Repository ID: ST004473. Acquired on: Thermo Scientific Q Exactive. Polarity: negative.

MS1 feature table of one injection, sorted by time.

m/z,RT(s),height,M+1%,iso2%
113.061,549,2.0e5,-,-
323.157,549,1.8e5,-,-
317.148,549,1.8e5,-,-
164.004,549,1.5e5,-,-
268.122,549,1.3e5,-,-
151.040,549,1.3e5,-,-
325.184,549,1.2e5,-,-
95.025,549,1.2e5,-,-
138.988,549,1.0e5,-,-
190.043,549,9.6e4,-,-
213.186,549,8.8e4,-,-
122.022,549,8.6e4,-,-
269.249,549,8.2e4,-,-
297.153,549,7.4e4,-,-
339.200,549,7.2e4,-,-
319.097,549,7.1e4,-,-
436.240,549,6.8e4,-,-
248.057,549,6.5e4,-,-
71.013,549,6.0e4,-,-
334.086,549,4.0e4,-,-
227.202,551,2.7e5,-,-
246.066,551,2.3e5,-,-
269.212,551,1.0e5,-,-
389.128,551,9.9e4,-,-
183.103,551,9.3e4,-,-
318.055,551,9.1e4,-,-
365.167,551,8.0e4,-,-
358.113,551,7.4e4,-,-
421.226,551,7.0e4,-,-
342.016,551,5.7e4,-,-
250.112,551,5.5e4,-,-
343.172,551,5.0e4,-,-
101.061,552,3.9e5,-,-
131.043,552,3.0e5,-,-
130.072,552,1.9e5,-,-
215.065,552,1.9e5,-,-
133.095,552,1.6e5,-,-
265.075,552,1.4e5,-,-
276.044,552,1.3e5,-,-
328.069,552,9.2e4,-,-
131.071,552,8.2e4,-,-
130.113,552,7.7e4,-,-
297.244,552,7.7e4,-,-
130.112,552,7.7e4,-,-
185.118,552,7.5e4,-,-
155.108,552,6.2e4,-,-
151.061,552,6.2e4,-,-
126.020,552,5.2e4,-,-
310.042,552,4.7e4,-,-
173.957,552,4.1e4,-,-
127.035,552,3.7e4,-,-
212.189,552,3.6e4,-,-
284.268,554,2.1e5,-,-
120.020,554,6.6e4,-,-
145.041,554,5.8e4,-,-
192.088,554,4.0e4,-,-
225.186,554,4.0e4,-,-
76.039,554,3.6e4,-,-
332.145,555,2.9e5,-,-
76.970,555,2.3e5,-,-
113.055,555,9.8e4,-,-
176.984,555,9.7e4,-,-
221.093,555,6.7e4,-,-
107.036,555,6.4e4,-,-
74.962,555,5.0e4,-,-
162.056,555,4.2e4,-,-
294.011,555,4.1e4,-,-
243.062,555,4.1e4,-,-
167.071,555,3.9e4,-,-
91.030,555,3.8e4,-,-
198.075,555,3.7e4,-,-
126.905,556,3.8e5,-,-
215.129,556,6.7e4,-,-
195.906,556,4.1e4,-,-
358.047,556,3.8e4,-,-
370.080,556,3.6e4,-,-
186.104,558,6.9e4,-,-
148.952,558,5.6e4,-,-
211.134,558,3.6e4,-,-
288.155,558,3.5e4,-,-
213.015,559,5.4e4,-,-
101.061,561,3.7e5,5,-
165.019,561,6.3e4,-,-
87.020,561,5.3e4,-,-
262.929,561,3.5e4,-,-
122.968,562,3.5e4,-,-
131.071,563,8.1e4,-,-
112.986,565,2.8e5,-,-
204.971,565,2.3e5,-,-
157.098,565,1.4e5,-,-
240.964,565,4.2e4,-,-
183.005,566,7.8e4,-,-
286.974,566,7.4e4,-,-
256.996,566,6.1e4,-,-
204.913,566,5.3e4,-,-
268.925,566,4.0e4,-,-
222.915,566,3.8e4,-,-
112.052,568,3.5e5,-,-
134.895,568,3.0e5,-,-
228.932,568,1.8e5,-,-
